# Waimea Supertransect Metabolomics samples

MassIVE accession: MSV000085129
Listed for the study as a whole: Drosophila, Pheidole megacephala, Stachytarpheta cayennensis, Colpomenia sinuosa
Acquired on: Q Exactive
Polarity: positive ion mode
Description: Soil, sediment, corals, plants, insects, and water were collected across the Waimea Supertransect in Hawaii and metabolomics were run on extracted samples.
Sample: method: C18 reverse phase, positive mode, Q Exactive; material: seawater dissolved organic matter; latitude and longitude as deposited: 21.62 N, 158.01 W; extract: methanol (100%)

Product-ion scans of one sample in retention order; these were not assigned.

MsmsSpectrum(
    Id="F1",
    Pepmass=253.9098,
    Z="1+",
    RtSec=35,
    peakList={90.977: 100, 225.915: 17}
)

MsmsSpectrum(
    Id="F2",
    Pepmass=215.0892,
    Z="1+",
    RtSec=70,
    peakList={215.089: 100, 84.960: 11, 158.929: 11, 176.939: 10, 95.050: 8, 155.034: 8, 170.082: 8, 204.934: 7, 110.061: 7, 137.061: 6, 183.029: 5, 151.076: 5, 201.040: 5, 81.051: 5, 166.099: 4, 173.091: 4}
)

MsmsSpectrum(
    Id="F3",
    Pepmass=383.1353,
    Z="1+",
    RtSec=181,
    peakList={383.139: 100, 365.127: 15, 316.084: 12, 351.119: 12, 182.082: 10, 151.040: 9, 365.085: 8, 217.087: 8, 319.120: 8, 109.066: 7, 259.099: 7, 291.052: 7, 163.076: 7, 95.050: 7, 366.125: 7, 99.045: 7, 151.076: 7, 231.065: 7, 334.094: 7, 189.092: 7, 165.092: 6, 347.116: 6}
)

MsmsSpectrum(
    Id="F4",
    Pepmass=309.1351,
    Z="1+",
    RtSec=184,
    peakList={309.137: 100, 291.128: 58, 150.077: 50, 292.191: 41, 231.100: 39, 203.105: 38, 245.116: 37, 189.090: 35, 291.051: 33, 203.071: 32, 217.087: 32, 291.090: 31, 231.066: 31, 263.093: 30, 249.078: 30, 277.119: 30, 189.055: 29, 217.050: 29, 191.070: 29, 185.096: 27, 175.076: 26, 273.115: 25}
)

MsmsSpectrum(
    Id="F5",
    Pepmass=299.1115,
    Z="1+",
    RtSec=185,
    peakList={281.102: 100, 175.076: 89, 221.080: 80, 193.086: 77, 179.070: 76, 235.097: 73, 207.064: 72, 193.049: 60, 203.071: 60, 147.081: 59, 189.090: 58, 263.093: 58, 133.102: 55, 161.060: 54, 203.107: 53, 221.045: 53, 161.097: 52, 263.128: 52, 109.065: 51, 249.075: 51, 179.034: 50, 177.091: 48}
)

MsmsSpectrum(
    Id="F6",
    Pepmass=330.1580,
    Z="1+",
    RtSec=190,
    peakList={295.118: 100, 277.108: 74, 313.128: 59, 249.112: 55, 267.123: 37, 295.082: 36, 189.091: 34, 235.096: 31, 231.102: 30, 277.144: 29, 313.091: 26, 203.106: 26, 217.086: 26, 207.101: 25, 235.061: 24, 193.086: 23, 221.118: 22, 161.097: 21, 249.149: 21, 295.155: 21, 259.097: 21, 175.111: 19}
)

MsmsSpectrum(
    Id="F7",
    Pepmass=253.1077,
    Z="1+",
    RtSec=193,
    peakList={253.106: 100, 193.085: 69, 189.091: 68, 235.098: 67, 193.049: 64, 207.101: 61, 175.075: 58, 147.081: 56, 119.086: 46, 165.055: 42, 207.065: 41, 165.091: 39, 161.096: 39, 179.070: 37, 235.132: 35, 221.043: 32, 221.010: 32, 109.065: 31, 105.070: 31, 151.075: 30, 235.061: 29, 175.112: 28}
)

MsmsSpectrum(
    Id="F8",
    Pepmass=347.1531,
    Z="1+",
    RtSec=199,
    peakList={347.158: 100, 329.106: 27, 315.133: 22, 312.116: 20, 241.123: 16, 329.068: 14, 283.099: 14, 105.070: 13, 287.099: 13, 315.095: 13, 227.107: 12, 161.096: 12, 95.050: 12, 135.081: 11, 173.096: 11, 312.151: 11, 159.081: 11, 301.114: 11, 287.131: 11, 153.055: 11, 283.134: 10, 199.075: 10}
)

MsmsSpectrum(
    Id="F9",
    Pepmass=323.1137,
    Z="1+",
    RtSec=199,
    peakList={323.113: 100, 120.081: 64, 305.141: 46, 305.104: 44, 98.061: 44, 158.082: 42, 245.079: 39, 259.133: 39, 116.071: 37, 217.085: 34, 203.070: 32, 189.091: 32, 287.129: 31, 263.055: 29, 263.089: 29, 305.066: 27, 245.116: 26, 291.090: 26, 199.112: 24, 231.099: 24, 245.044: 24, 217.121: 24}
)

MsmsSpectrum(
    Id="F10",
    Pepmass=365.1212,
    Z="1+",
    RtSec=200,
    peakList={365.125: 100, 347.119: 39, 347.151: 23, 305.108: 23, 333.104: 20, 287.095: 20, 329.138: 18, 185.097: 18, 259.099: 17, 227.107: 17, 301.144: 17, 135.081: 17, 159.081: 16, 213.091: 15, 333.144: 15, 301.110: 15, 157.102: 15, 283.133: 14, 163.076: 14, 109.065: 14, 147.081: 14, 259.061: 14}
)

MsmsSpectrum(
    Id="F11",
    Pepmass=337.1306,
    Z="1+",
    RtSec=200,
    peakList={337.129: 100, 319.122: 44, 231.101: 36, 259.098: 30, 277.072: 28, 305.109: 27, 213.091: 26, 217.086: 26, 291.127: 25, 231.065: 24, 273.113: 24, 245.117: 22, 227.107: 21, 301.108: 21, 173.096: 21, 305.068: 21, 301.144: 20, 259.061: 20, 189.092: 20, 319.081: 19, 185.097: 19, 245.082: 18}
)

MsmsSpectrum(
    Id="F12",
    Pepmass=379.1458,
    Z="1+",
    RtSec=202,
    peakList={196.061: 100, 182.045: 62, 182.081: 60, 347.123: 46, 108.045: 23, 122.024: 23, 184.097: 18, 166.050: 15, 150.055: 12, 361.130: 10, 305.114: 8, 329.112: 7, 183.053: 6, 165.042: 6, 319.127: 5, 287.101: 4}
)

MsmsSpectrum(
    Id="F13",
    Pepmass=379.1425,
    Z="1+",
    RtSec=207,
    peakList={379.139: 100, 347.121: 29, 361.128: 22, 301.109: 21, 361.166: 19, 301.145: 18, 315.124: 18, 213.092: 17, 255.102: 17, 319.082: 17, 329.106: 16, 159.081: 16, 241.123: 16, 343.156: 15, 301.072: 15, 297.150: 15, 333.135: 15, 315.160: 15, 213.128: 15, 99.045: 14, 269.118: 14, 163.076: 14}
)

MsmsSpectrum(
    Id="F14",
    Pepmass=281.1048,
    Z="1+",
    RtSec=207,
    peakList={281.102: 100, 263.129: 55, 175.076: 52, 221.080: 49, 203.071: 47, 235.133: 42, 203.107: 41, 175.112: 41, 189.091: 39, 217.123: 39, 235.096: 37, 245.118: 37, 147.080: 33, 263.091: 32, 221.116: 31, 161.097: 29, 119.086: 29, 249.074: 29, 161.060: 29, 193.086: 28, 217.086: 28, 137.060: 25}
)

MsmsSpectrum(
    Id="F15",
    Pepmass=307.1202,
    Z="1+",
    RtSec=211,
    peakList={307.118: 100, 247.095: 28, 201.091: 28, 261.113: 27, 247.059: 25, 173.097: 24, 289.111: 24, 289.146: 24, 215.107: 22, 229.122: 21, 229.050: 20, 243.139: 20, 187.112: 20, 289.072: 19, 187.076: 19, 243.101: 19, 275.056: 18, 219.101: 18, 233.115: 18, 159.080: 17, 201.128: 17, 229.084: 16}
)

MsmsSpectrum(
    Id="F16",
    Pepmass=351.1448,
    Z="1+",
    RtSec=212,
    peakList={351.142: 100, 333.135: 44, 273.113: 30, 319.126: 28, 245.115: 23, 287.129: 23, 231.101: 22, 333.171: 21, 259.133: 19, 189.092: 19, 185.096: 19, 319.082: 19, 305.137: 19, 213.093: 19, 245.079: 18, 227.106: 18, 199.112: 18, 291.088: 17, 231.066: 16, 255.103: 16, 203.107: 16, 273.078: 16}
)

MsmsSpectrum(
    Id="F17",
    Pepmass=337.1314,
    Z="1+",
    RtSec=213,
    peakList={337.128: 100, 319.119: 49, 259.096: 45, 217.086: 35, 277.108: 33, 301.144: 33, 189.091: 32, 231.101: 32, 319.155: 32, 259.133: 28, 291.123: 26, 273.147: 26, 245.116: 25, 273.113: 24, 213.128: 23, 259.061: 23, 213.091: 22, 227.107: 22, 245.079: 21, 203.106: 21, 199.112: 21, 241.122: 20}
)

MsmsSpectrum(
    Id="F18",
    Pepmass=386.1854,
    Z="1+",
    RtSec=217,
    peakList={351.145: 100, 333.134: 66, 305.139: 59, 291.123: 51, 291.087: 46, 245.117: 44, 323.150: 43, 273.113: 42, 351.107: 42, 369.156: 38, 337.129: 38, 319.119: 35, 287.128: 35, 333.171: 33, 337.092: 32, 259.097: 30, 315.124: 29, 263.129: 29, 231.102: 29, 319.082: 28, 305.103: 26, 227.108: 26}
)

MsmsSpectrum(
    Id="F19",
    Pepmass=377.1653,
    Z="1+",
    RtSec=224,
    peakList={359.151: 100, 299.129: 81, 345.105: 65, 271.133: 63, 341.140: 61, 99.045: 59, 359.194: 58, 313.144: 56, 135.081: 55, 317.141: 52, 331.154: 51, 359.113: 50, 257.118: 49, 317.107: 49, 299.094: 48, 253.123: 46, 161.097: 46, 137.060: 45, 317.066: 44, 271.097: 44, 239.107: 43, 109.065: 42}
)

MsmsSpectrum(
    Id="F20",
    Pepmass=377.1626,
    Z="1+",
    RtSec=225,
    peakList={377.159: 100, 359.151: 38, 331.154: 26, 299.128: 24, 99.044: 20, 109.065: 18, 313.144: 18, 271.135: 17, 271.098: 17, 281.118: 17, 317.141: 17, 257.117: 17, 285.113: 16, 161.096: 15, 253.123: 15, 313.180: 15, 359.187: 15, 317.105: 15, 341.176: 15, 159.081: 15, 137.060: 14, 147.081: 14}
)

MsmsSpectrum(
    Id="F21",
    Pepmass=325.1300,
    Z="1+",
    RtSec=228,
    peakList={247.097: 100, 325.127: 98, 205.122: 96, 154.123: 87, 219.102: 79, 233.081: 77, 233.117: 76, 149.096: 76, 205.086: 76, 187.112: 72, 187.076: 68, 107.086: 65, 293.102: 65, 179.107: 62, 217.159: 62, 159.117: 60, 177.091: 57, 171.149: 57, 275.092: 55, 201.091: 55, 307.119: 54, 289.180: 54}
)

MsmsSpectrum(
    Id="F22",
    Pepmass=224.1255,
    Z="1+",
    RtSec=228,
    peakList={224.125: 100, 164.069: 14, 155.975: 7, 192.065: 6, 177.957: 6, 178.094: 5, 206.119: 4, 150.100: 4, 146.104: 4, 200.972: 4, 164.116: 3, 131.107: 3, 109.065: 3, 123.080: 3, 207.102: 3, 84.081: 3}
)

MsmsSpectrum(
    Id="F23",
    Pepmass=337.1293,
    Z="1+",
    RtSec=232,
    peakList={337.127: 100, 319.154: 66, 259.133: 54, 259.096: 45, 231.102: 44, 217.086: 43, 277.108: 40, 245.080: 40, 245.118: 40, 301.144: 36, 273.149: 35, 305.103: 34, 291.159: 34, 199.112: 33, 171.117: 33, 173.096: 33, 231.066: 33, 231.138: 32, 189.092: 32, 203.107: 31, 175.112: 30, 287.129: 30}
)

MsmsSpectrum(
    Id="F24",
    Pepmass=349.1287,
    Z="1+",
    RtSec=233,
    peakList={349.127: 100, 331.155: 52, 285.150: 32, 289.112: 30, 271.134: 29, 243.138: 29, 257.117: 28, 271.097: 28, 303.160: 27, 313.144: 26, 225.128: 25, 229.086: 25, 229.122: 25, 243.101: 24, 317.104: 23, 215.107: 22, 289.071: 22, 303.125: 21, 211.113: 21, 187.112: 19, 109.065: 18, 331.118: 18}
)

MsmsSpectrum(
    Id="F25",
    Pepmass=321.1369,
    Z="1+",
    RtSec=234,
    peakList={321.133: 100, 303.160: 45, 261.077: 39, 215.108: 37, 303.124: 36, 261.111: 34, 243.102: 32, 243.138: 30, 187.112: 27, 201.091: 27, 275.129: 26, 289.072: 25, 285.150: 24, 229.120: 24, 257.154: 24, 173.096: 23, 289.115: 23, 201.128: 22, 261.147: 21, 233.117: 20, 257.118: 20, 159.081: 20}
)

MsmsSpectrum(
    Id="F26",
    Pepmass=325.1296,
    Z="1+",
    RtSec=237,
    peakList={307.154: 100, 205.086: 71, 233.081: 67, 247.097: 66, 247.134: 66, 187.112: 58, 219.102: 54, 325.127: 51, 173.096: 51, 293.103: 49, 229.123: 49, 233.117: 48, 177.091: 46, 275.125: 46, 187.075: 46, 191.070: 45, 265.105: 45, 215.107: 44, 163.076: 44, 159.081: 42, 135.081: 42, 275.096: 40}
)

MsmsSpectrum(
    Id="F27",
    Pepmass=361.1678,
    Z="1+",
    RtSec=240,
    peakList={361.165: 100, 343.155: 55, 297.149: 29, 315.160: 28, 301.145: 28, 343.192: 26, 81.071: 24, 343.118: 23, 283.134: 23, 329.106: 22, 329.142: 22, 255.139: 21, 301.109: 21, 215.107: 20, 159.081: 20, 283.097: 19, 137.060: 19, 99.045: 19, 135.081: 19, 343.083: 19, 301.070: 19, 187.112: 19}
)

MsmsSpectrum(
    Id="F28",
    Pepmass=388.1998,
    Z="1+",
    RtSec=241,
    peakList={321.134: 100, 293.139: 71, 293.102: 71, 321.097: 71, 233.081: 65, 353.163: 64, 339.145: 56, 247.096: 55, 335.150: 54, 261.113: 53, 279.087: 51, 303.123: 51, 261.076: 50, 275.127: 48, 339.108: 48, 275.095: 48, 353.121: 47, 279.118: 47, 307.119: 47, 233.117: 47, 215.107: 42, 289.107: 42}
)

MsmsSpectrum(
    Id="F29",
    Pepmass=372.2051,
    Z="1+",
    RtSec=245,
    peakList={337.165: 100, 277.108: 76, 337.128: 75, 305.139: 72, 323.113: 72, 319.154: 65, 305.102: 63, 277.144: 60, 263.092: 50, 259.133: 47, 217.086: 46, 235.097: 46, 245.117: 45, 309.133: 44, 249.112: 42, 295.118: 42, 189.091: 37, 231.102: 37, 323.149: 37, 231.139: 36, 291.160: 35, 245.082: 35}
)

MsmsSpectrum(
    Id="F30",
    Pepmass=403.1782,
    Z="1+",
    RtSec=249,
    peakList={403.176: 100, 385.163: 29, 135.081: 27, 385.209: 26, 123.081: 25, 175.076: 24, 325.144: 24, 95.086: 20, 157.102: 19, 109.065: 18, 121.065: 18, 343.156: 18, 133.102: 17, 223.112: 17, 173.096: 16, 105.071: 16, 99.045: 16, 93.071: 16, 243.102: 15, 187.112: 15, 165.092: 15, 171.117: 15}
)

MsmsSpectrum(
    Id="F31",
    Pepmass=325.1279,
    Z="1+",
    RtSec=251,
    peakList={247.133: 100, 233.081: 96, 233.117: 88, 187.112: 78, 275.128: 77, 205.086: 69, 215.106: 65, 247.097: 65, 219.102: 65, 229.123: 65, 307.155: 59, 201.091: 57, 293.102: 56, 205.122: 55, 191.071: 55, 219.138: 54, 173.096: 52, 265.107: 51, 154.123: 50, 161.096: 48, 177.091: 48, 159.081: 47}
)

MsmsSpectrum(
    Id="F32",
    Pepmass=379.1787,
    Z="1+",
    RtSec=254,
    peakList={379.174: 100, 91.055: 71, 301.144: 52, 361.164: 44, 241.122: 40, 283.134: 38, 315.159: 36, 119.086: 35, 175.075: 32, 347.149: 32, 255.138: 32, 189.092: 31, 145.102: 30, 135.081: 30, 173.096: 30, 273.147: 30, 227.108: 30, 287.129: 30, 319.155: 29, 329.140: 29, 333.171: 29, 259.096: 29}
)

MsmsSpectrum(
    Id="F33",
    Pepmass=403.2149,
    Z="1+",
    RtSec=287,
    peakList={403.220: 100, 341.139: 70, 325.181: 41, 133.101: 40, 325.143: 40, 113.023: 39, 385.201: 39, 371.187: 36, 135.081: 35, 109.065: 34, 95.086: 32, 107.086: 32, 189.092: 30, 119.086: 30, 161.097: 30, 187.112: 29, 175.113: 28, 241.123: 27, 171.117: 27, 149.097: 27, 173.097: 27, 121.101: 26}
)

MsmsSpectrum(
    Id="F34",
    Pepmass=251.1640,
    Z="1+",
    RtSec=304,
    peakList={233.154: 100, 251.167: 96, 187.148: 96, 177.091: 74, 205.159: 70, 159.081: 70, 95.086: 64, 145.101: 59, 81.071: 56, 191.143: 54, 191.107: 54, 131.086: 48, 149.096: 43, 107.086: 41, 133.101: 41, 147.117: 40, 219.138: 40, 121.102: 37, 215.143: 36, 119.086: 36, 177.164: 36, 219.102: 35}
)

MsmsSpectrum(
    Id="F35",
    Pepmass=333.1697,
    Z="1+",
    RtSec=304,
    peakList={333.169: 100, 273.149: 24, 315.196: 18, 301.144: 18, 241.122: 17, 213.127: 16, 199.111: 16, 255.139: 16, 273.112: 14, 259.134: 14, 273.186: 13, 301.180: 13, 227.108: 12, 95.086: 11, 315.160: 11, 171.117: 11, 287.165: 10, 121.101: 10, 273.077: 10, 297.185: 10, 227.144: 10, 185.133: 10}
)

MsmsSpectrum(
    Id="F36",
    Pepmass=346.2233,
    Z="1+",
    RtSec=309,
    peakList={113.060: 100, 279.160: 91, 219.102: 86, 95.086: 85, 133.102: 82, 149.096: 78, 329.177: 78, 209.118: 72, 107.086: 72, 314.144: 70, 119.086: 69, 265.145: 66, 219.138: 66, 237.112: 64, 191.107: 62, 81.071: 62, 261.150: 61, 311.164: 60, 173.133: 58, 183.117: 57, 135.081: 57, 157.101: 56}
)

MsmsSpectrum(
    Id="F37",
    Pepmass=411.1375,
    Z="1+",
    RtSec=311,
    peakList={411.137: 100, 95.086: 14, 107.086: 12, 109.102: 11, 157.102: 11, 161.097: 11, 123.117: 10, 105.070: 10, 379.116: 10, 93.070: 10, 121.101: 10, 123.081: 9, 119.086: 9, 135.081: 9, 227.144: 9, 173.097: 9, 163.112: 9, 173.133: 9, 147.081: 8, 376.183: 8, 171.118: 8, 189.091: 8}
)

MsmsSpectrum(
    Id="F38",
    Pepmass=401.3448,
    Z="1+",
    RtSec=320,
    peakList={85.029: 100, 401.346: 54, 342.272: 8, 111.044: 8, 201.111: 7, 129.055: 6}
)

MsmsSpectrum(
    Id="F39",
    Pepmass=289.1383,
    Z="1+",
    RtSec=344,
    peakList={289.141: 100, 229.123: 15, 215.144: 14, 90.977: 13, 187.112: 13, 229.159: 11, 231.175: 11, 271.207: 10, 159.117: 10, 271.170: 10, 215.108: 10, 95.086: 9, 157.102: 8, 131.086: 8, 175.059: 8, 161.096: 8, 257.154: 8, 173.133: 8, 119.085: 8, 201.128: 7, 171.118: 7, 215.090: 7}
)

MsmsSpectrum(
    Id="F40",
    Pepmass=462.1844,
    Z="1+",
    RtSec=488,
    peakList={334.272: 100, 320.256: 83, 312.290: 25, 280.264: 17}
)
